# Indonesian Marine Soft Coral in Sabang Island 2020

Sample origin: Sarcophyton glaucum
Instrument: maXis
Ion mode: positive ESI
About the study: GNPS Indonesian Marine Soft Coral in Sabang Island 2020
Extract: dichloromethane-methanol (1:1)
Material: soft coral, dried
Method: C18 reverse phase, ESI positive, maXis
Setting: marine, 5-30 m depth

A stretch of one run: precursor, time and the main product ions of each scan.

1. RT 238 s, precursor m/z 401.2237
# > 15 %
341.2002 342.2037 343.2153 401.2232
# ≤ 15 %
95.0590 105.0427 107.0597 119.0610 121.0762 131.0618 133.0786 135.0936 145.0794 147.0946 151.0903 157.0792 159.0967 161.1128 171.0988 344.2171 399.2059

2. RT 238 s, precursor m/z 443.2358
# > 15 %
383.2124 384.2170 385.2291 443.2359
# ≤ 15 %
107.0595 119.0585 121.0767 125.0726 133.0784 143.0622 145.0797 147.0955 159.0961 171.0969 173.1131 183.0978 197.1126 285.2084 323.1879 325.2048 347.1836 365.2057 375.2445 386.2353 401.2209 403.2319

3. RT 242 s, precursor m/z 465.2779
# > 15 %
345.2324 359.1801 387.1786 403.2398 405.1861 405.2554 406.2583 462.2488 463.2608 465.2787
# ≤ 15 %
93.0419 105.0423 119.0595 121.0776 133.0793 179.0179 195.0170 197.0275 215.0440 263.1201 275.1193 306.2294 331.1505 335.1445 341.1695 342.2025 343.2163 346.2340 349.1572 360.1900 361.1930 377.1910 401.2264 402.2238 404.2413 419.2074

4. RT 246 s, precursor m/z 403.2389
# > 15 %
343.2154 401.2229 403.2393
# ≤ 15 %
93.0413 105.0431 107.0588 109.0743 119.0612 121.0763 133.0800 145.0794 147.0949 157.0807 159.0955 341.1990 342.2046 344.2193 345.2299 359.1799 377.1904

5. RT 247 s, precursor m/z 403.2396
# > 15 %
343.2157 401.2236 403.2399
# ≤ 15 %
105.0441 107.0593 121.0779 133.0792 145.0784 147.0951 159.0961 341.1999 342.2029 344.2201 345.2317 359.1823

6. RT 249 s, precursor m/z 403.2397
# > 15 %
341.2003 343.2152 401.2230 403.2394
# ≤ 15 %
93.0422 95.0214 95.0588 105.0428 107.0593 109.0752 119.0608 121.0767 131.0630 133.0775 135.0571 135.0928 143.0626 145.0806 147.0953 149.1118 157.0784 159.0965 161.1126 171.0987 173.1117 183.0982 185.1152 342.2034 344.2178 345.2285 359.1798

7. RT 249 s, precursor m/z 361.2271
# > 15 %
81.0413 93.0422 95.0582 105.0436 107.0598 109.0759 119.0610 121.0769 131.0619 133.0779 135.0936 143.0634 145.0794 147.0952 157.0803 159.0947 161.1116 171.0973 173.1134 185.1135 359.2118 361.2264
# ≤ 15 %
91.0274 125.0719 137.0734 149.0742 149.1121 151.0904 163.0912 169.0800 183.0986 187.1288 199.1311 201.1471 211.1325 227.1643

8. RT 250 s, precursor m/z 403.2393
# > 15 %
341.1999 343.2152 401.2231 403.2387
# ≤ 15 %
81.0403 93.0428 95.0579 105.0443 107.0603 119.0609 121.0768 131.0626 133.0776 135.0944 145.0791 147.0959 157.0810 159.0961 161.1127 171.0971 173.1143 342.2033 344.2172 345.2319 359.1816

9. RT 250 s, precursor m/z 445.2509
# > 15 %
325.2040 326.2067 383.2118 385.2281 445.2516
# ≤ 15 %
105.0440 107.0599 119.0606 121.0764 133.0777 135.0944 145.0782 147.0950 159.0959 173.1144 187.1294 323.1879 384.2168 386.2311 443.2341

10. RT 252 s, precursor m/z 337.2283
# > 15 %
81.0405 91.0264 93.0423 95.0583 105.0435 107.0600 109.0752 119.0612 121.0769 123.0562 123.0924 125.0720 131.0624 133.0783 135.0938 137.0733 143.0633 145.0795 147.0952 149.1111 151.0904 157.0799 159.0964 161.1120 163.0912 171.0977 173.1130 187.1297 337.2280
# ≤ 15 %
97.0376 109.0387 135.0579 149.0740 177.1088 183.0987 185.1149

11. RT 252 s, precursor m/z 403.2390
# > 15 %
341.1996 343.2152 401.2234 403.2398
# ≤ 15 %
81.0415 93.0419 95.0589 105.0435 107.0594 109.0755 119.0610 121.0760 131.0614 133.0785 135.0935 143.0637 145.0787 147.0944 159.0970 161.1114 171.0968 175.1282 197.1149 342.2029 344.2186 345.2274

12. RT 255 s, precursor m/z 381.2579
# > 15 %
81.0405 93.0423 95.0580 105.0437 107.0598 109.0759 119.0613 121.0767 123.0560 123.0932 125.0725 131.0617 133.0780 135.0579 135.0941 137.0735 145.0795 147.0951 149.0752 149.1111 151.0903 157.0802 159.0964 161.1124 163.0920 163.1278 171.0978 173.1138 185.1140 187.1297 191.1256 199.1314 201.1467 267.1988 303.2222 362.2592
